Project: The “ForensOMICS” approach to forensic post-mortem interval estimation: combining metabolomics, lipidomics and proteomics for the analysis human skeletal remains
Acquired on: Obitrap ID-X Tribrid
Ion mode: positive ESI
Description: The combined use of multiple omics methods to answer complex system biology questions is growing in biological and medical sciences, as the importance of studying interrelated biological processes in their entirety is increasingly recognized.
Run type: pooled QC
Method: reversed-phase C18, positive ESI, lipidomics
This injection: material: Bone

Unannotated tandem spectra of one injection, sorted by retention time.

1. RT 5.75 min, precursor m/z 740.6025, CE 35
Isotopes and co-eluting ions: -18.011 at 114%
681.822:60 672.300:58 591.495:100 453.358:100 449.327:99 188.872:49 148.044:41 129.087:41 116.070:38 107.057:35 100.104:31 99.957:38 95.085:36 90.010:34 89.059:64 87.044:26 85.086:29

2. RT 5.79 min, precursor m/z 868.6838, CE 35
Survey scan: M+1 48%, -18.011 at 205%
838.729:94 783.606:93 640.820:88 532.023:97 373.167:100 257.982:74 237.809:75 192.991:64 130.031:57 126.918:56 109.101:63 100.129:47 90.994:41

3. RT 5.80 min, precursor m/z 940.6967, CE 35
940.691:100 547.470:10 510.528:6 504.788:7 396.701:6 381.288:8 266.832:6 240.245:5 214.122:7 131.883:5 112.871:4 97.081:3

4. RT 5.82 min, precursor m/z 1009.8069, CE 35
992.724:100 774.355:68 690.127:81 643.026:80 559.871:81 529.385:98 464.008:83 451.225:70 264.215:67 248.300:71 162.130:52 133.086:55 117.846:51 101.946:47

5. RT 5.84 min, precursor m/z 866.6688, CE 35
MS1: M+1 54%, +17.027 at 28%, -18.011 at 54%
636.780:41 601.515:60 509.386:55 445.694:43 410.499:51 386.727:39 325.328:39 307.299:35 298.031:36 277.216:46 227.127:100 221.138:40 219.260:39 205.772:34 185.944:33 177.829:33 175.097:40 138.837:31 135.987:30 133.086:81 119.843:31 95.085:31

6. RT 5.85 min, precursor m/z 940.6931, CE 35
940.691:100 860.634:7 599.440:8 454.148:8 427.235:6 360.935:8 283.134:7 195.073:7 177.219:6 144.855:5 138.085:5 126.897:5 110.006:4 109.101:5 103.078:5 99.051:4 98.048:5 97.101:5 95.085:4

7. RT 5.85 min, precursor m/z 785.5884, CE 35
785.587:100 531.367:7 379.716:6 377.414:6 304.364:6 302.931:6 302.237:6 278.823:6 184.072:6 143.841:5 142.829:5 111.890:5 95.085:5

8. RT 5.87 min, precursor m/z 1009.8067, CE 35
781.212:62 759.895:67 649.657:62 449.471:52 365.035:61 353.242:55 347.078:58 240.752:46 217.037:49 135.022:37 133.086:100 126.074:47

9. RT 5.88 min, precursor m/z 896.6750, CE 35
692.536:86 601.516:100 553.996:97 446.442:76 445.437:82 420.343:94 357.413:92 337.344:80 160.077:62 158.088:80 143.090:62 137.181:61 120.965:54 113.875:55 95.085:53

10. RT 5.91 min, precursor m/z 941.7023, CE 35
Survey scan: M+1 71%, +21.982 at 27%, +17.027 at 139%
941.703:100 796.317:2 685.460:2 675.406:2 659.445:3 645.471:3 644.463:2 643.452:3 629.469:2 561.472:2 351.211:2 304.783:2 299.796:2 235.179:2 163.096:2 119.062:1 115.915:1 109.101:1 99.916:1 95.085:1

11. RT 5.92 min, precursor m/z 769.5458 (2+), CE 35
1301.924:5 1257.899:7 1256.890:6 1212.882:8 1169.854:6 1168.848:11 1136.698:7 1092.676:7 1048.647:6 1004.615:8 960.590:8 872.540:8 848.967:5 769.550:37 761.534:14 761.032:15 602.523:6 563.463:6 479.336:9 467.371:10 463.341:11 385.368:10 353.217:8 341.341:19 309.189:7 283.174:8 265.164:7 243.151:11 221.138:20 199.125:14 177.112:47 175.096:8 173.462:45 161.117:7 133.085:100 131.070:8

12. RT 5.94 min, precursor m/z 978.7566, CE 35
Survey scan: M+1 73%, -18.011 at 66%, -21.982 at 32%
978.746:100 613.477:44 601.519:59 589.482:79 582.521:36 493.385:58 411.311:37 293.211:82 277.216:54 177.965:32 149.132:37 135.117:36 128.139:25 123.116:30 121.865:25 121.101:25 117.085:27 112.948:28 111.117:25 109.101:44 106.004:21 105.070:22

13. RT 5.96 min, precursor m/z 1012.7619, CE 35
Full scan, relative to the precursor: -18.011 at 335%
592.761:94 518.484:96 408.683:100 270.207:86 144.908:64 112.875:60 108.067:59 104.862:51

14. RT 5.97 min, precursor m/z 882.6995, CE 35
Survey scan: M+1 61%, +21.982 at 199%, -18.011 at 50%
690.108:65 542.612:56 355.082:60 258.726:60 254.150:49 227.200:100 166.031:52 139.876:47 128.064:40 109.101:39 98.113:35 95.085:42 93.070:29 91.932:32

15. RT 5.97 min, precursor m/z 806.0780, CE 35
689.021:67 681.409:65 655.038:65 617.453:61 615.497:100 525.273:63 517.437:98 506.356:72 496.285:66 489.859:67 474.130:60 404.449:56 401.080:57 280.958:53 197.845:45 184.072:91 169.145:44 133.086:70 125.942:36 109.101:41 95.085:41 95.035:32 94.880:28 94.872:27 93.070:39 89.059:94

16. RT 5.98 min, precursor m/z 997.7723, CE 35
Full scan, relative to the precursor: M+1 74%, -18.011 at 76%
875.344:82 704.655:100 511.882:82 404.933:67 352.215:78 342.723:66 340.911:70 340.872:80 334.700:67 312.032:71 286.861:73 275.201:88 263.991:74 201.060:75 200.901:64 200.827:63 183.805:70 152.104:68 144.831:61 133.101:65 121.877:55 107.120:49 105.097:52 99.853:37

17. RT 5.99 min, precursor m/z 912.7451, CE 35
899.362:75 841.688:92 778.304:66 760.498:65 580.293:70 468.101:78 467.374:100 277.216:71 208.848:71 109.101:72 96.961:32 95.085:45 93.924:37

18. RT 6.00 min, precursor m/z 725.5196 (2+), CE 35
1402.297:9 1386.111:8 1302.156:9 916.562:9 725.516:14 717.508:12 397.243:11 376.397:7 289.978:8 284.850:7 262.256:8 235.374:7 221.138:20 211.011:7 199.125:8 177.112:33 174.159:6 173.461:100 158.068:6 155.099:9 133.085:67 125.970:5 125.965:5

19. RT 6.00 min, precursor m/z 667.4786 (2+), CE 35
1088.604:15 399.876:12 357.336:12 328.329:12 244.835:10 234.197:10 209.410:11 182.366:10 177.112:41 173.465:100 173.455:46 133.085:73

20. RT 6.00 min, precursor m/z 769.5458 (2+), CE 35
1180.328:18 805.406:18 726.207:18 327.047:18 287.604:16 282.746:19 263.143:14 226.075:17 221.138:28 194.651:14 189.164:14 177.112:35 173.466:85 173.456:100 144.603:15 137.430:12 137.316:13 133.086:67

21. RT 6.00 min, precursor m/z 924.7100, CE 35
659.126:80 638.741:86 512.826:74 396.239:80 339.252:74 313.204:85 157.859:73 133.086:100 123.092:50 101.968:35 99.080:39

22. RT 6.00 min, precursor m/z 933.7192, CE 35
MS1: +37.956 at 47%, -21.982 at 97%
872.243:100 802.367:87 555.617:80 475.067:99 277.216:97 269.334:71 243.894:86 226.103:69 223.751:72 205.826:81 105.070:49 101.102:42 98.983:39

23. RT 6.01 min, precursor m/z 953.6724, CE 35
953.673:100 865.575:18 847.565:7 655.491:12 648.865:8 590.479:7 548.404:6 497.423:6 330.886:6 312.871:6 293.210:6 275.031:7 149.976:5 144.116:5 105.070:6 95.085:14

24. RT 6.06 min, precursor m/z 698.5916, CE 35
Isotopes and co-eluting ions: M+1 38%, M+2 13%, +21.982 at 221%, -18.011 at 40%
680.504:84 659.155:60 529.257:56 507.406:59 465.107:62 414.469:48 311.295:100 296.852:55 237.301:52 129.112:45 127.021:46 89.060:57 81.070:59

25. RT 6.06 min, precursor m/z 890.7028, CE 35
771.151:48 601.514:50 575.660:36 547.401:100 538.793:40 387.348:37 387.307:41 375.884:35 369.763:38 339.009:37 186.042:36 128.995:30 124.934:24 115.064:27 114.043:25 94.920:21 92.908:21

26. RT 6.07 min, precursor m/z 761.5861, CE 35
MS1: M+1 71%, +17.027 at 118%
761.581:100 695.411:23 569.839:20 378.895:18 274.236:21 225.147:20 177.112:24 133.086:48 89.059:55

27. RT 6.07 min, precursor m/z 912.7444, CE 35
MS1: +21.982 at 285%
547.462:87 463.342:100 416.286:93 359.419:70 274.300:95 215.239:70 151.906:66 122.948:67 109.101:52 95.085:81

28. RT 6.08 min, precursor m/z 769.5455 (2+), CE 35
1345.952:11 1081.814:10 1048.651:15 917.565:10 761.532:12 575.506:17 507.405:12 385.367:12 353.218:11 342.344:11 341.341:22 309.190:15 287.340:9 276.978:10 265.164:12 228.539:7 221.138:33 199.125:12 197.391:9 177.112:44 173.464:95 173.455:33 161.117:9 146.043:7 136.165:6 133.085:100 131.070:10

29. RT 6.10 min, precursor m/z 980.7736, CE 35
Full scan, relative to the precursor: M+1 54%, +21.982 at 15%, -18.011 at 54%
963.682:55 894.726:94 893.611:86 660.793:60 616.505:100 567.434:55 524.560:61 494.393:56 366.929:45 323.703:49 278.219:59 277.217:51 261.221:63 163.111:45 147.117:46 142.886:41 119.085:34 118.136:36 109.101:54 105.070:54

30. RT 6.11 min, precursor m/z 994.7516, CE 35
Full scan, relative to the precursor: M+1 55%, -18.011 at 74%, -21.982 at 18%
994.740:100 713.264:21 685.098:24 615.498:27 599.505:28 455.928:20 339.288:21 294.208:19 293.212:28 209.800:20 171.093:21 151.112:24 149.132:17 133.101:25 125.064:13 121.101:38 109.101:31 105.069:21 101.065:12

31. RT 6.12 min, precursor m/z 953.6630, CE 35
953.673:100 935.646:8 920.046:7 865.575:9 812.838:7 590.484:13 552.788:7 535.735:7 524.932:7 509.008:7 505.355:8 419.261:6 416.423:8 404.890:7 389.324:7 333.240:8 279.232:7 278.311:7 277.215:10 240.854:6 186.166:7 148.027:7 147.116:5 145.101:6 133.085:7 128.161:5 109.101:10 101.077:5 95.085:5

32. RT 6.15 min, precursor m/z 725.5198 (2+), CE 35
1349.536:6 1257.899:6 1212.876:8 1169.850:9 1168.849:12 1124.825:8 1080.792:13 1004.618:7 960.593:6 917.564:5 904.674:5 782.706:6 725.520:17 717.505:9 551.946:5 449.984:6 385.368:10 341.341:19 309.189:9 265.164:7 251.664:6 243.151:6 221.138:27 207.638:5 200.883:5 199.125:16 177.112:45 173.468:13 173.458:69 147.591:4 136.102:4 134.089:8 133.085:100 132.690:4 125.084:4

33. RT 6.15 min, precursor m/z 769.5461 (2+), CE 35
1345.952:10 1301.926:10 1300.929:10 1213.875:7 1212.869:9 1181.702:7 1169.850:11 1049.630:8 1048.643:9 1005.616:6 1004.627:7 960.599:9 917.566:6 916.556:7 769.554:29 761.534:15 575.501:11 496.333:8 479.336:6 455.372:8 397.243:7 385.367:10 355.793:7 353.217:8 341.341:15 333.778:7 309.190:13 283.174:8 221.138:25 199.125:9 177.112:46 175.097:7 173.464:64 173.454:18 155.098:7 133.085:100

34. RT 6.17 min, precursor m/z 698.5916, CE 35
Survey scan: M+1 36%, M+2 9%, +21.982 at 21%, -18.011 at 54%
635.476:100 553.856:68 489.346:64 385.380:68 370.927:71 350.161:68 325.387:73 324.716:67 311.295:86 203.223:72 195.770:62 130.985:58 120.135:61 95.086:63 89.060:84

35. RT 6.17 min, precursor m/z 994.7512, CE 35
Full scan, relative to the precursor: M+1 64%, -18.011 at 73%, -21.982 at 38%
994.739:100 615.494:26 545.753:20 533.418:24 493.388:29 490.742:21 386.820:19 377.250:20 339.291:18 277.724:17 277.216:33 201.110:19 156.908:15 147.916:16 139.040:15 137.096:16 133.085:15 121.101:30 120.994:13 119.085:15 115.052:12 109.855:11 109.101:22 107.085:25

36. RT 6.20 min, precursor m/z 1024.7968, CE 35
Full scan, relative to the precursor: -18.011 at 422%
876.004:33 820.837:32 728.326:31 520.508:79 493.733:32 493.388:31 286.964:26 264.268:100 241.221:29 133.101:21 124.851:18 119.993:17 119.855:22 118.902:16 110.936:19

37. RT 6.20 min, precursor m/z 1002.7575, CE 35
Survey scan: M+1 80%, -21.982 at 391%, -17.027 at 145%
1002.743:100 941.087:21 515.366:19 345.302:20 289.180:26 277.215:18 237.111:17 219.991:18 211.965:20 143.060:14 142.875:15 141.819:17 98.007:10

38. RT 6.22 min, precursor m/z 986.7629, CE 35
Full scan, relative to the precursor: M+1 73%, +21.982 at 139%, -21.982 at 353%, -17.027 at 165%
968.727:86 898.644:100 894.538:45 641.440:68 615.498:68 599.502:66 599.304:49 563.459:55 424.010:47 405.999:47 368.123:41 351.250:39 351.219:46 277.216:69 243.020:37 146.983:35 98.087:30

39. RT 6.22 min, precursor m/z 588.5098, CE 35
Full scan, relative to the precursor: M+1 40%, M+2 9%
588.509:100 570.498:2

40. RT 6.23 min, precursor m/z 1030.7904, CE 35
1030.802:100 964.461:85 604.791:90 577.721:76 505.733:62 464.842:61 455.939:67 162.876:54
